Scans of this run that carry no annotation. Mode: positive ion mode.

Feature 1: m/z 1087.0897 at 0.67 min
47.968,0.05
120.081,0.19
148.074,0.06
166.086,0.25
167.090,0.06
298.151,0.06
655.570,0.05
678.638,0.06
921.928,0.05
922.007,1.00
922.141,0.08
923.012,0.30
923.111,0.03
924.010,0.10

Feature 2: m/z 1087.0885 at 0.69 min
120.084,0.09
166.087,0.18
343.201,0.04
512.195,0.04
551.255,0.06
868.526,0.05
922.009,1.00
923.013,0.18
924.002,0.09
925.013,0.04

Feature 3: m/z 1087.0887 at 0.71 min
120.082,0.04
146.085,0.04
166.086,0.21
188.073,0.06
325.156,0.04
350.120,0.04
359.151,0.05
921.896,0.06
922.008,1.00
922.186,0.05
922.793,0.04
923.009,0.23
924.029,0.05

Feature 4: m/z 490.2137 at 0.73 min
108.922,0.05
109.072,0.05
120.082,0.07
129.067,0.07
141.103,0.05
170.103,0.05
171.077,0.15
173.060,0.06
179.130,0.05
185.058,0.05
188.796,0.06
189.086,0.21
203.102,1.00
203.140,0.08
217.082,0.49
218.083,0.06
235.113,0.05
242.114,0.06
244.154,0.06
254.074,0.05
258.054,0.05
274.141,0.14

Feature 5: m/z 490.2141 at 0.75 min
127.085,0.06
129.072,0.10
145.096,0.08
147.076,0.06
166.061,0.09
169.098,0.07
171.075,0.22
171.106,0.06
173.058,0.08
185.090,0.10
189.086,0.26
190.089,0.07
203.102,1.00
203.142,0.06
204.107,0.08
211.138,0.09
217.082,0.55
218.077,0.06
261.190,0.06
274.138,0.08
288.117,0.07
312.118,0.10

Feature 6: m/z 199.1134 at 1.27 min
81.045,0.14
93.049,0.11
96.082,0.13
107.053,0.11
109.074,0.10
109.978,0.13
110.071,1.00
111.072,0.13
116.936,0.13
122.995,0.12
126.079,0.09
134.072,0.10
136.082,0.09
138.063,0.12
142.067,0.11
143.119,0.10
149.011,0.10
154.071,0.18
155.122,0.09
164.072,0.09
165.964,0.10
197.071,0.16

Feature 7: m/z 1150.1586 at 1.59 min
104.067,0.10
148.154,0.08
203.054,0.10
210.053,0.10
225.105,0.11
226.091,0.10
226.115,0.14
227.768,0.09
229.157,1.00
230.160,0.18
231.153,0.08
231.173,0.08
232.177,0.11
233.071,0.18
356.136,0.11
419.198,0.10
430.164,0.13
737.257,0.09
953.979,0.14
967.269,0.11
981.105,0.11
1072.883,0.09

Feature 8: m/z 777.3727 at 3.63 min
101.069,0.14
203.102,0.21
212.101,0.21
213.125,0.30
217.084,0.16
229.120,0.16
229.153,0.30
230.115,0.19
230.157,0.18
244.129,0.16
340.154,0.15
383.199,0.16
428.219,0.17
440.241,0.18
456.254,0.16
512.297,0.14
546.252,0.16
567.328,0.15
575.314,0.14
665.329,0.16
775.367,0.19
777.379,1.00

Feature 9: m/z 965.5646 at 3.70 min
183.150,0.19
213.124,0.16
302.121,0.11
360.192,0.14
361.219,0.11
439.292,0.47
530.294,0.30
545.290,0.13
554.331,0.12
588.306,0.11
589.304,0.13
620.348,0.12
640.138,0.11
675.338,0.16
751.435,0.31
752.445,0.17
755.424,0.13
838.438,0.16
947.548,0.19
949.468,0.13
963.020,0.12
965.561,1.00

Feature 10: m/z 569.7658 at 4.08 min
116.067,0.20
130.999,0.19
136.075,0.32
183.114,0.15
185.163,0.16
197.130,0.18
211.149,0.16
229.156,0.32
235.145,0.16
245.127,0.16
261.120,0.15
309.169,0.15
360.192,1.00
361.198,0.16
441.210,0.18
473.272,0.31
525.259,0.36
525.757,0.50
526.244,0.18
561.250,0.76
561.750,0.64
569.764,0.77

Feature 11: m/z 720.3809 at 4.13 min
195.113,0.07
213.163,0.07
217.130,0.06
225.105,0.05
229.156,0.09
230.114,0.05
234.133,0.11
241.155,0.06
242.156,0.07
244.131,0.16
245.137,0.07
263.137,0.20
297.187,0.07
360.193,1.00
360.260,0.05
361.193,0.25
363.191,0.06
365.216,0.05
392.185,0.05
480.286,0.07
537.107,0.05
589.309,0.05

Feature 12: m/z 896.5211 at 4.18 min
116.071,0.11
213.133,0.12
229.153,0.11
314.089,0.11
342.181,0.20
360.186,0.12
427.262,0.11
429.216,0.17
540.304,0.13
583.321,0.15
584.324,0.11
643.331,0.12
653.403,0.14
654.397,0.12
698.388,1.00
699.387,0.44
700.387,0.15
781.452,0.36
783.464,0.20
791.426,0.12
856.431,0.14
896.515,0.38

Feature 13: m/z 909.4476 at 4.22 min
201.121,0.08
212.145,0.08
214.112,0.08
230.114,0.08
252.139,0.07
269.156,0.08
290.149,0.08
295.121,0.07
342.193,0.08
360.190,0.08
401.226,0.08
425.206,0.08
464.740,0.07
510.077,0.08
566.988,0.07
634.823,0.07
687.137,0.07
764.624,0.09
828.356,0.07
865.255,0.10
887.233,0.08
909.444,1.00

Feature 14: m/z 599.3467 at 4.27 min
102.069,0.07
195.108,0.08
229.156,0.21
230.112,0.09
263.142,0.26
264.139,0.08
311.147,0.08
325.188,0.14
328.012,0.08
337.100,0.12
360.191,1.00
361.194,0.28
367.281,0.10
369.013,0.07
370.221,0.11
395.266,0.09
444.248,0.10
459.256,0.12
482.223,0.07
508.348,0.11
525.295,0.09
543.294,0.09

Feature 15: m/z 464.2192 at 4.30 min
102.055,0.15
116.078,0.16
120.082,0.15
136.081,0.17
156.982,0.16
177.978,0.15
218.107,0.16
229.152,0.19
275.088,0.21
289.198,0.15
294.363,0.15
326.168,0.16
329.140,0.21
345.656,0.19
350.077,0.15
353.011,0.17
407.171,0.16
407.674,1.00
408.176,0.80
408.666,0.25
453.186,0.15
464.221,0.81

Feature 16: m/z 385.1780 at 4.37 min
93.057,0.18
116.069,0.12
130.049,0.16
136.076,0.14
159.082,0.13
172.066,0.16
176.113,0.14
190.046,0.16
201.113,0.17
217.130,0.18
220.031,0.14
223.084,0.14
236.059,0.13
236.099,0.16
243.068,0.16
244.045,0.14
255.118,0.22
261.171,0.15
272.040,0.15
311.074,0.17
352.134,0.15
385.174,1.00

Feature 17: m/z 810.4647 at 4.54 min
116.076,0.14
207.082,0.13
230.135,0.11
235.150,0.14
263.139,0.26
290.220,0.14
299.119,0.14
360.192,1.00
361.194,0.29
365.218,0.11
503.248,0.13
512.207,0.12
526.285,0.11
535.330,0.13
585.296,0.12
626.714,0.11
630.350,0.12
680.275,0.14
684.331,0.12
698.806,0.14
717.138,0.12
808.474,0.11

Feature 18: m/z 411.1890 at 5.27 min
115.037,0.21
119.085,0.15
131.002,0.72
149.013,0.58
163.144,0.14
167.022,0.20
189.080,0.16
191.023,1.00
192.022,0.16
197.057,0.14
197.095,0.17
209.036,0.20
226.010,0.15
233.215,0.20
234.030,0.16
234.097,0.16
256.982,0.15
267.096,0.17
277.133,0.14
319.997,0.15
321.001,0.15
373.057,0.17

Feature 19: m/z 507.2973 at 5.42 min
213.124,0.11
231.854,0.10
252.149,0.10
260.089,0.11
264.130,0.23
265.075,0.12
266.151,1.00
267.153,0.30
274.057,0.12
284.173,0.10
285.179,0.10
306.992,0.13
310.089,0.11
327.890,0.13
339.056,0.12
339.218,0.13
341.081,0.12
373.072,0.12
379.070,0.13
386.034,0.12
420.073,0.12
476.261,0.10

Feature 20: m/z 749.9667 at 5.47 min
152.095,0.05
159.094,0.05
227.936,0.06
264.134,0.10
266.077,0.04
266.151,1.00
267.157,0.16
267.229,0.04
284.158,0.09
285.164,0.05
394.229,0.04
394.659,0.04
485.122,0.05
507.298,0.08
507.821,0.04
509.313,0.27
510.315,0.11
524.772,0.04
636.978,0.06
661.007,0.04
713.003,0.04
713.762,0.05

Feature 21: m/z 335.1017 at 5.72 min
95.087,0.10
101.025,0.10
101.886,0.09
102.091,0.09
130.110,0.07
131.002,0.09
132.047,0.09
144.049,0.10
162.055,1.00
163.061,0.10
174.055,0.20
180.947,0.08
187.947,0.08
188.002,0.08
212.095,0.09
236.943,0.09
238.101,0.11
243.127,0.08
246.031,0.11
246.146,0.07
252.935,0.07
335.107,0.07

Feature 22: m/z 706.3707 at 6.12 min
115.039,0.05
148.018,0.05
188.834,0.05
197.127,0.04
216.144,0.04
241.302,0.04
243.056,0.04
273.153,0.04
281.145,0.05
306.693,0.06
405.970,0.04
418.384,0.05
420.962,0.04
437.105,0.04
437.193,1.00
438.199,0.13
439.198,0.11
443.413,0.06
461.664,0.04
464.997,0.04
569.044,0.04
621.346,0.06

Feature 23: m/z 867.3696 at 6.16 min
119.083,0.05
151.009,0.05
303.921,0.05
340.969,0.05
368.109,0.05
428.727,0.06
428.834,0.05
429.064,0.05
437.190,0.14
438.198,0.11
438.277,0.05
453.068,0.04
453.166,1.00
454.168,0.30
455.164,0.19
456.164,0.08
598.056,0.05
673.072,0.04
673.376,0.04
767.012,0.05
769.370,0.05
840.835,0.04

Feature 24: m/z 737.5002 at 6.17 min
126.030,0.08
137.016,0.08
147.117,0.08
151.008,0.08
169.018,0.08
206.068,0.11
231.077,0.08
280.143,0.11
344.148,0.09
372.243,0.10
412.299,0.08
431.229,0.08
437.194,0.44
444.523,0.09
469.126,0.08
488.104,0.10
579.314,0.09
589.676,0.09
611.284,0.11
625.933,0.08
694.011,0.11
737.498,1.00

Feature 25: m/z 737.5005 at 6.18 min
110.073,0.11
123.041,0.08
131.003,0.09
149.014,0.10
168.105,0.10
176.039,0.08
213.156,0.09
243.307,0.08
259.186,0.10
335.081,0.09
353.220,0.10
362.160,0.08
402.852,0.08
415.228,0.08
418.933,0.08
437.191,0.20
438.192,0.13
451.393,0.10
536.338,0.09
611.009,0.08
735.019,0.08
737.502,1.00

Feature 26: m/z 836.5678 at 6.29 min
112.141,0.02
155.807,0.03
254.147,0.02
256.046,0.02
272.203,0.03
274.199,0.02
289.197,0.03
292.168,0.31
293.171,0.08
294.183,1.00
295.186,0.23
296.187,0.08
301.269,0.02
310.170,0.04
312.192,0.06
344.022,0.02
437.171,0.02
562.363,0.02
563.363,0.04
564.370,0.05
565.373,0.07
670.995,0.02

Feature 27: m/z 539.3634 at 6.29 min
270.185,0.94
271.190,0.14
272.201,1.00
273.204,0.12

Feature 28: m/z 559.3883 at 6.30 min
58.072,0.05
85.989,0.05
113.897,0.05
152.166,0.04
159.070,0.05
172.074,0.04
209.153,0.04
221.056,0.04
227.825,0.05
230.772,0.05
270.187,0.38
271.189,0.26
271.840,0.04
272.201,1.00
273.202,0.44
274.209,0.07
284.205,0.10
285.201,0.07
286.197,0.04
288.195,1.00
289.199,0.19
292.167,0.25

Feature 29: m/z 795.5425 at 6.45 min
89.963,0.11
90.976,0.14
105.996,0.13
115.035,0.13
115.075,0.13
209.017,0.11
326.983,0.16
431.947,0.13
440.976,0.12
442.083,0.13
455.012,0.12
539.019,0.16
551.881,0.13
585.796,0.13
603.992,0.12
625.486,0.19
630.997,0.15
651.058,0.14
662.014,0.12
716.974,0.15
791.600,0.11
795.542,1.00

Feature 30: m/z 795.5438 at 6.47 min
123.116,0.08
156.998,0.09
202.103,0.07
212.090,0.09
277.203,0.09
289.097,0.06
336.185,0.07
365.215,0.09
379.102,0.06
425.100,0.07
467.345,0.07
476.982,0.07
513.837,0.08
549.810,0.07
562.967,0.07
571.889,0.07
579.166,0.07
620.114,0.06
668.372,0.08
687.033,0.07
776.982,0.08
795.544,1.00

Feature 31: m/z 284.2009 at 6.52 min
95.942,0.17
112.991,0.30
146.061,0.27
159.067,0.99
160.073,0.45
168.079,0.20
169.088,0.20
172.075,0.46
173.082,0.34
175.062,0.50
182.093,0.16
183.069,0.18
184.073,0.63
184.106,0.16
185.080,0.26
186.054,1.00
186.091,0.28
186.224,0.21
188.071,0.43
199.095,0.55
200.068,0.29
284.198,0.75

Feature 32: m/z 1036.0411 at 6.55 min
132.011,0.16
166.049,0.19
182.950,0.19
216.887,0.16
276.131,0.19
281.118,0.20
321.200,0.16
501.978,0.21
526.521,0.24
527.490,0.16
637.264,0.17
642.227,0.18
681.344,0.16
728.904,0.19
744.394,0.16
773.246,0.21
779.050,0.20
816.623,0.18
881.133,0.16
892.172,0.22
943.989,1.00
945.993,0.16

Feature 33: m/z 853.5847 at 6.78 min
117.089,0.10
132.004,0.09
185.129,0.10
202.103,0.11
233.183,0.10
234.182,0.10
235.175,0.09
274.976,0.11
331.192,0.10
347.042,0.09
351.090,0.12
397.084,0.09
502.870,0.10
536.371,0.12
582.136,0.09
620.287,0.12
636.999,0.09
685.148,0.09
695.998,0.10
736.060,0.10
808.005,0.19
853.586,1.00

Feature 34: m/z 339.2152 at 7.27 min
92.060,0.16
158.061,0.14
158.083,0.14
158.103,0.18
159.066,1.00
160.036,0.18
172.077,0.24
173.085,0.14
175.063,0.21
184.116,0.14
185.091,0.17
188.069,0.23
198.095,0.15
200.105,0.19
212.106,0.20
214.123,0.15
217.069,0.14
228.110,0.15
244.135,0.33
254.151,0.19
284.190,0.16
324.232,0.15

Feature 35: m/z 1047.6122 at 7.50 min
171.144,0.13
270.237,0.17
313.125,0.13
391.683,0.17
409.172,0.14
423.822,0.19
527.319,0.27
528.349,0.15
539.329,0.19
540.313,0.15
543.284,0.44
543.786,0.14
544.291,0.31
549.298,0.55
561.293,1.00
562.291,0.35
563.288,0.14
582.285,0.17
594.285,0.13
718.370,0.15
901.540,0.14
1047.614,0.48

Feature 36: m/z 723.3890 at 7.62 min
109.101,0.14
162.918,0.12
183.168,0.10
219.218,0.09
227.141,0.11
233.126,0.13
251.048,0.11
281.055,0.10
332.173,0.11
340.327,0.09
361.325,0.09
419.259,0.12
445.303,0.10
455.182,0.15
525.230,1.00
526.238,0.12
527.218,0.13
553.257,0.24
578.537,0.21
580.554,0.10
592.164,0.10
723.391,0.26

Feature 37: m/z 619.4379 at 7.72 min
102.053,0.09
107.966,0.11
165.051,0.09
229.054,0.09
247.139,0.09
262.074,0.08
263.108,0.11
321.243,0.10
329.198,0.09
393.186,0.15
415.024,0.09
418.974,0.09
500.158,0.10
504.239,0.11
505.012,0.09
506.335,0.10
537.333,0.10
563.313,0.16
564.293,0.10
611.029,0.09
616.584,0.10
619.434,1.00

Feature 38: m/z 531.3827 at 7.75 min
51.005,0.12
80.950,0.14
81.072,0.10
109.099,0.14
122.075,0.09
125.096,0.10
129.059,0.11
135.119,0.11
136.930,0.09
156.152,0.10
162.051,0.09
181.154,0.09
197.149,0.09
199.168,0.11
243.006,0.13
243.279,0.10
350.829,0.14
360.958,0.09
364.988,0.10
437.318,0.09
527.266,0.09
531.385,1.00

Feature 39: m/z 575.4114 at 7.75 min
129.101,0.11
169.018,0.11
176.065,0.09
195.058,0.10
208.994,0.10
211.141,0.11
232.057,0.12
234.115,0.10
237.050,0.12
242.941,0.09
247.014,0.09
301.137,0.10
338.148,0.09
354.892,0.07
379.180,0.08
381.190,0.08
386.132,0.10
496.258,0.11
503.047,0.08
504.980,0.08
557.307,0.08
575.409,1.00

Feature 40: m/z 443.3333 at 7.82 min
118.946,0.09
123.114,0.11
132.102,0.14
160.937,0.14
172.079,0.09
174.053,0.10
179.128,0.12
226.133,0.11
253.040,0.10
270.187,0.19
271.189,0.16
283.264,0.08
284.256,0.14
284.283,0.15
292.361,0.09
316.193,0.08
339.330,0.09
340.318,0.19
341.329,0.09
373.222,0.16
399.237,0.10
443.337,1.00

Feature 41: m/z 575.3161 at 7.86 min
102.948,0.05
104.990,0.13
141.021,0.04
147.002,0.05
149.019,0.06
154.003,0.06
166.821,0.04
215.102,0.09
226.097,0.05
233.114,0.14
239.157,0.05
242.118,0.05
292.681,0.05
300.131,0.06
301.138,0.04
318.165,0.06
328.289,0.04
379.170,1.00
380.170,0.25
381.181,0.12
426.100,0.04
575.315,0.15

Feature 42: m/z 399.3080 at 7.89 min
95.083,0.13
123.039,0.12
125.094,0.12
135.121,0.10
149.135,0.09
155.090,0.10
177.159,0.08
215.035,0.06
220.982,0.12
307.264,0.05
343.212,0.07
380.163,0.06
380.306,0.05
396.846,0.07
397.274,0.10
397.341,0.07
399.307,1.00

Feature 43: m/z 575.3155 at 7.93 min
104.992,0.13
112.999,0.17
149.947,0.15
155.004,0.15
167.019,0.13
169.018,0.14
176.071,0.12
189.014,0.13
199.054,0.14
215.104,0.17
233.114,0.14
286.160,0.13
289.215,0.16
317.683,0.14
318.016,0.12
343.930,0.12
379.170,1.00
380.169,0.21
404.694,0.13
405.190,0.34
410.855,0.12
575.319,0.46

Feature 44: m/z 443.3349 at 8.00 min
121.104,0.09
121.917,0.10
125.058,0.09
140.067,0.12
163.101,0.08
164.934,0.12
167.065,0.11
202.120,0.10
203.148,0.08
233.117,0.11
245.022,0.07
267.145,0.09
283.262,0.10
305.167,0.08
337.208,0.07
338.306,0.08
340.676,0.10
362.138,0.07
384.213,0.10
399.238,0.10
425.354,0.08
443.335,1.00

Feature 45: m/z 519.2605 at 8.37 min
93.080,0.07
147.120,0.11
165.821,0.11
241.951,0.06
251.049,0.09
258.975,0.07
260.153,0.07
303.218,0.08
311.190,0.09
316.394,0.06
349.245,0.06
362.020,0.07
363.171,0.15
364.186,0.08
369.166,0.07
370.274,0.07
427.312,0.06
464.071,0.06
475.177,0.09
481.385,0.08
516.354,0.07
519.258,1.00

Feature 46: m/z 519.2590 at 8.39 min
80.945,0.05
205.247,0.08
217.075,0.05
251.043,0.06
252.048,0.05
258.035,0.05
260.163,0.05
260.872,0.05
261.167,0.07
269.117,0.06
307.109,0.06
308.115,0.07
358.142,0.05
363.165,0.20
365.174,0.06
378.347,0.05
388.452,0.06
419.238,0.06
420.244,0.06
462.151,0.05
498.306,0.06
519.259,1.00

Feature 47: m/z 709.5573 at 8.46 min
61.055,0.10
107.968,0.12
123.057,0.11
164.852,0.09
222.139,0.11
308.237,0.09
317.236,0.09
332.296,0.09
340.305,0.09
353.265,1.00
354.270,0.25
355.268,0.09
377.266,0.10
378.304,0.16
378.336,0.16
379.282,0.77
380.280,0.51
381.024,0.09
391.156,0.09
399.209,0.09
477.768,0.11
707.472,0.15

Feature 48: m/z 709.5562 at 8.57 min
90.974,0.06
147.069,0.06
156.137,0.06
163.050,0.06
225.016,0.08
267.720,0.08
291.702,0.08
303.789,0.06
328.095,0.06
350.691,0.07
353.267,0.35
375.148,0.09
379.282,1.00
380.286,0.21
381.300,0.07
384.918,0.07
394.331,0.06
470.258,0.07
551.293,0.06
565.522,0.08
609.378,0.07
707.502,0.06

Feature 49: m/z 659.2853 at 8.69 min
133.064,0.07
162.044,0.06
175.133,0.08
183.079,0.06
267.118,0.07
302.920,0.05
303.114,0.05
338.057,0.06
351.153,0.05
376.223,0.06
394.078,0.06
408.738,0.05
455.754,0.06
469.168,0.06
474.930,0.06
495.272,0.15
497.374,0.06
517.303,0.05
534.760,0.05
551.333,0.11
637.304,0.05
659.286,1.00

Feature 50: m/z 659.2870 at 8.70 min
97.068,0.07
128.952,0.08
133.089,0.07
198.866,0.07
203.128,0.06
258.933,0.12
379.279,0.07
409.824,0.07
439.191,0.08
473.121,0.07
495.264,0.11
517.728,0.07
521.471,0.07
526.185,0.07
535.243,0.06
548.617,0.08
551.330,0.08
565.252,0.08
583.248,0.06
607.381,0.23
607.882,0.06
659.286,1.00

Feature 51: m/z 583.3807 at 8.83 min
172.037,0.13
211.126,0.15
219.174,0.26
220.114,0.13
239.162,0.29
240.166,0.26
244.853,0.15
282.279,0.14
283.258,0.20
284.813,0.14
302.114,0.14
310.138,0.13
385.225,0.42
385.261,0.13
386.218,0.25
437.328,0.26
438.312,0.21
511.357,0.28
512.364,0.14
580.544,0.13
580.597,0.14
583.376,1.00

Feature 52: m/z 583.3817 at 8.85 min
135.003,0.10
141.920,0.09
187.059,0.07
211.135,0.07
219.176,0.07
239.163,0.33
240.166,0.10
247.245,0.07
283.268,0.14
296.190,0.07
297.279,0.07
303.183,0.07
305.199,0.07
385.220,0.39
386.224,0.10
414.255,0.08
437.322,0.34
438.323,0.18
439.331,0.07
448.206,0.08
560.780,0.07
583.382,1.00

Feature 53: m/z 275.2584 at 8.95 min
49.938,0.17
82.066,0.12
87.956,0.16
117.987,0.13
119.065,0.12
130.064,0.17
132.042,0.27
146.060,0.28
147.069,0.23
147.093,0.16
174.058,0.14
175.063,1.00
176.063,0.27
177.066,0.14
188.070,0.40
191.086,0.12
200.111,0.14
202.083,0.23
213.081,0.13
216.112,0.17
217.866,0.12
242.145,0.13

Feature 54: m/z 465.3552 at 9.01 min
99.122,0.05
159.009,0.04
181.134,0.07
184.886,0.06
194.016,0.06
212.145,0.08
239.151,0.04
258.965,0.03
269.143,0.04
299.061,0.05
307.215,0.05
311.291,0.03
312.183,0.04
342.862,0.06
353.235,0.05
399.226,0.06
413.778,0.05
459.518,0.04
460.435,0.04
461.344,0.03
463.357,0.05
465.355,1.00

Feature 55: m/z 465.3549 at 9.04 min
102.091,0.06
123.112,0.04
157.095,0.05
212.107,0.04
227.051,0.03
234.151,0.03
251.162,0.04
285.257,0.04
286.197,0.04
296.358,0.05
309.334,0.04
310.951,0.04
334.776,0.04
343.816,0.04
353.225,0.10
354.232,0.04
361.812,0.04
368.353,0.06
406.287,0.04
417.783,0.04
424.240,0.04
465.355,1.00

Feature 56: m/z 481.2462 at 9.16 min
125.078,0.08
157.030,0.10
177.088,0.11
193.086,0.10
199.121,0.09
215.213,0.09
228.233,0.10
251.108,0.11
272.188,0.09
326.297,0.09
341.167,0.09
365.003,0.12
371.948,0.14
372.040,0.07
405.337,0.07
425.180,0.12
426.178,0.08
454.855,0.08
481.248,1.00

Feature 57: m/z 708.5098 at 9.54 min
115.078,0.19
174.891,0.22
201.130,0.18
205.124,0.19
225.099,0.17
296.303,0.18
311.312,0.17
427.271,0.23
439.195,0.18
440.266,0.17
495.269,0.77
551.326,1.00
552.335,0.22
566.507,0.28
582.822,0.17
594.542,0.17
598.086,0.17
607.391,0.51
607.642,0.23
608.392,0.62
663.450,0.59
664.460,0.45

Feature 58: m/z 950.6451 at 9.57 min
166.095,0.05
186.061,0.04
189.816,0.04
247.114,0.05
264.924,0.04
284.197,0.04
285.713,0.04
286.180,0.68
287.182,0.23
288.196,1.00
289.199,0.21
290.202,0.05
416.768,0.04
468.317,0.04
517.236,0.04
537.303,0.04
549.307,0.04
600.626,0.04
620.029,0.04
672.258,0.06
782.661,0.05
947.407,0.05

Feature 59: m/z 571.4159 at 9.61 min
135.003,0.12
149.065,0.14
152.153,0.13
191.903,0.11
197.076,0.14
204.058,0.13
260.179,0.11
272.040,0.12
285.324,0.12
286.302,0.11
288.199,0.11
293.184,0.11
301.210,0.13
311.291,0.14
393.211,0.11
446.377,0.13
521.444,0.13
530.265,0.11
568.565,0.17
569.395,0.14
569.713,0.12
571.418,1.00

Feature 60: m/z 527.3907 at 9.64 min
111.118,0.06
161.036,0.08
184.888,0.14
203.094,0.06
211.141,0.08
243.139,0.07
259.171,0.06
284.180,0.06
329.132,0.06
380.356,0.07
382.262,0.06
384.333,0.06
417.222,0.06
419.210,0.09
434.375,0.06
436.371,0.08
444.732,0.06
465.361,0.06
471.073,0.07
525.286,0.07
525.406,0.09
527.392,1.00

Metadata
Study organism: Homo sapiens
Instrument: maXis
Study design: Clinical bacterial isolates from cystic fibrosis patients were grown on Todd Hewitt agar and profiled by LC-MS. Runs include isolates of several species plus blanks and mixed controls.
Preparation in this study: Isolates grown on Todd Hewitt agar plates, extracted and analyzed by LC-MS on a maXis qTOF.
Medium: Todd Hewitt agar
Material: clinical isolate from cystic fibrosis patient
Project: CF Strains Todd Hewitt Agar
Accession: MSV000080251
